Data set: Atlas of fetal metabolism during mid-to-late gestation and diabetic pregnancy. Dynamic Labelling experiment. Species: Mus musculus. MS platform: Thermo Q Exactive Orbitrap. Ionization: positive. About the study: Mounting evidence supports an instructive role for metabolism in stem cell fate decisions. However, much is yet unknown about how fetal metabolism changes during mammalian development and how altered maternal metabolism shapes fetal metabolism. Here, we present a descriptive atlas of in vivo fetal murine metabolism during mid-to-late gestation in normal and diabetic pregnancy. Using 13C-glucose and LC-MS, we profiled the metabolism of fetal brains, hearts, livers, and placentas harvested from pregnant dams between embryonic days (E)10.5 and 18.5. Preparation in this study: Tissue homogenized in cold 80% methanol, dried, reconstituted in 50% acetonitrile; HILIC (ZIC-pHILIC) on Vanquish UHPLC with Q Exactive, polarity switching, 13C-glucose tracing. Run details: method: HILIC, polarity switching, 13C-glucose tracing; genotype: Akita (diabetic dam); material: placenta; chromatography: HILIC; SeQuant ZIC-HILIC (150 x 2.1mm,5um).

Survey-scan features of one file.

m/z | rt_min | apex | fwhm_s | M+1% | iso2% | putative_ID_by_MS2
504.3219 | 1.54 | 4.8e5 | 9 | - | - |
385.2722 | 1.54 | 2.8e5 | 9 | - | - | C25H37O3+
884.5399 | 1.54 | 2.5e5 | 12 | - | - |
487.2949 | 1.54 | 1.5e5 | 12 | - | - |
337.2724 | 1.54 | 1.1e5 | 12 | - | - |
212.0944 | 1.60 | 3.9e6 | 16 | - | - | C7H18NO4S+
234.0763 | 1.60 | 8.7e5 | 16 | 7 | 4 |
904.5872 | 1.60 | 3.6e5 | 12 | - | - |
627.5324 | 1.60 | 2.4e5 | 12 | - | - |
239.1381 | 1.60 | 1.4e5 | 12 | - | - |
250.0500 | 1.60 | 1.1e5 | 12 | - | - |
193.0942 | 1.60 | 9.2e4 | 9 | - | - |
654.3291 | 1.65 | 1.3e6 | 9 | - | - |
792.5493 | 1.65 | 2.9e5 | 15 | - | - |
219.1736 | 1.65 | 1.4e5 | 12 | - | - |
485.2877 | 1.70 | 8.8e5 | 9 | - | - |
502.3143 | 1.70 | 5.6e5 | 9 | - | - |
663.4506 | 1.70 | 2.2e5 | 15 | - | - |
768.5506 | 1.70 | 2.2e5 | 21 | 51 | - |
749.5277 | 1.70 | 1.5e5 | 12 | - | - |
172.1326 | 1.75 | 1.1e7 | 12 | 11 | - | C9H18NO2+
109.1011 | 1.75 | 8.1e6 | 12 | 10 | - | C8H13+
170.1170 | 1.75 | 7.4e6 | 12 | 10 | - |
153.0905 | 1.75 | 5.7e6 | 12 | 11 | - |
155.1061 | 1.75 | 5.0e6 | 12 | 10 | - |
188.1274 | 1.75 | 3.8e6 | 12 | - | - |
142.1222 | 1.75 | 3.6e6 | 12 | 7 | - |
611.5334 | 1.75 | 3.1e6 | 9 | 36 | - |
310.3090 | 1.75 | 3.1e6 | 12 | 21 | - |
125.0958 | 1.75 | 2.7e6 | 9 | 10 | - |
107.0855 | 1.75 | 2.5e6 | 12 | - | - |
806.5661 | 1.75 | 2.4e6 | 21 | 60 | - |
118.0650 | 1.75 | 2.1e6 | 12 | - | - |
352.2444 | 1.75 | 1.9e6 | 12 | - | - |
194.1145 | 1.75 | 1.7e6 | 12 | - | - |
182.1533 | 1.75 | 1.7e6 | 12 | - | - |
152.1065 | 1.75 | 1.5e6 | 12 | - | - |
338.3402 | 1.75 | 1.3e6 | 12 | 22 | - |
591.5800 | 1.75 | 1.1e6 | 9 | - | - |
210.1482 | 1.75 | 1.0e6 | 15 | - | - |
111.0803 | 1.75 | 9.6e5 | 9 | - | - |
171.1010 | 1.75 | 9.4e5 | 12 | - | - |
240.2314 | 1.75 | 9.2e5 | 15 | 15 | - |
609.5176 | 1.75 | 9.0e5 | 9 | - | - |
147.1163 | 1.75 | 8.9e5 | 15 | - | - |
193.1217 | 1.75 | 8.9e5 | 12 | - | - |
123.1166 | 1.75 | 8.3e5 | 15 | - | - |
312.3242 | 1.75 | 8.0e5 | 15 | - | - |
173.1167 | 1.75 | 7.2e5 | 28 | - | - |
117.0697 | 1.75 | 7.0e5 | 12 | - | - |
105.0699 | 1.75 | 6.9e5 | 15 | - | - |
119.0854 | 1.75 | 6.7e5 | 12 | - | - |
780.5502 | 1.75 | 6.6e5 | 24 | 53 | - |
93.0701 | 1.75 | 6.2e5 | 9 | - | - |
165.1268 | 1.75 | 6.2e5 | 12 | - | - |
312.2516 | 1.75 | 6.0e5 | 15 | - | - |
128.1067 | 1.75 | 5.9e5 | 15 | - | - |
137.0956 | 1.75 | 5.8e5 | 15 | - | - |
121.1010 | 1.75 | 5.8e5 | 15 | - | - |
175.1112 | 1.75 | 5.4e5 | 9 | - | - |
830.5658 | 1.75 | 5.3e5 | 15 | 62 | - |
133.1008 | 1.75 | 5.0e5 | 15 | - | - |
177.1632 | 1.75 | 4.4e5 | 12 | - | - |
192.1377 | 1.75 | 4.4e5 | 12 | - | - |
619.6113 | 1.75 | 4.1e5 | 9 | - | - |
593.5954 | 1.75 | 3.7e5 | 9 | - | - |
282.2479 | 1.75 | 3.7e5 | 18 | - | - |
181.1581 | 1.75 | 3.5e5 | 18 | - | - |
189.1116 | 1.75 | 3.3e5 | 15 | - | - |
91.0544 | 1.75 | 3.3e5 | 15 | - | - |
200.1639 | 1.75 | 3.2e5 | 21 | - | - |
306.2394 | 1.75 | 3.0e5 | 12 | - | - |
154.1221 | 1.75 | 2.7e5 | 12 | - | - |
97.0649 | 1.75 | 2.5e5 | 15 | - | - |
854.5662 | 1.75 | 2.5e5 | 21 | 55 | - |
706.5351 | 1.75 | 2.4e5 | 21 | 64 | - |
111.1167 | 1.75 | 2.3e5 | 12 | - | - |
86.9510 | 1.75 | 2.3e5 | 21 | - | - |
193.1581 | 1.75 | 2.3e5 | 15 | - | - |
833.5835 | 1.75 | 2.1e5 | 24 | - | - |
805.5521 | 1.75 | 1.9e5 | 28 | - | - |
768.5857 | 1.75 | 1.5e5 | 21 | - | - |
149.0956 | 1.75 | 1.3e5 | 15 | - | - |
856.5772 | 1.75 | 1.3e5 | 21 | - | - |
163.1112 | 1.75 | 1.3e5 | 18 | - | - |
140.1065 | 1.75 | 1.3e5 | 21 | - | - |
228.1589 | 1.75 | 1.2e5 | 18 | - | - |
177.1267 | 1.75 | 9.8e4 | 18 | - | - |
754.5337 | 1.75 | 8.6e4 | 24 | - | - |
282.2779 | 1.79 | 6.1e8 | 12 | 20 | 2 |
280.2627 | 1.79 | 1.1e8 | 12 | 20 | 5 |
563.5488 | 1.79 | 9.7e7 | 12 | 39 | 9 |
256.2626 | 1.79 | 4.4e7 | 12 | 17 | 1 |
284.2935 | 1.79 | 2.4e7 | 15 | 19 | 2 |
561.5332 | 1.79 | 2.3e7 | 12 | 39 | - |
263.2361 | 1.79 | 1.6e7 | 12 | 18 | - | C18H31O+
265.2517 | 1.79 | 1.6e7 | 12 | 18 | - | C18H33O+
537.5334 | 1.79 | 1.3e7 | 12 | 39 | 8 | C34H69N2O2+
782.5661 | 1.79 | 5.6e6 | 21 | 47 | - |
247.2412 | 1.79 | 5.1e6 | 15 | 22 | - | C18H31+
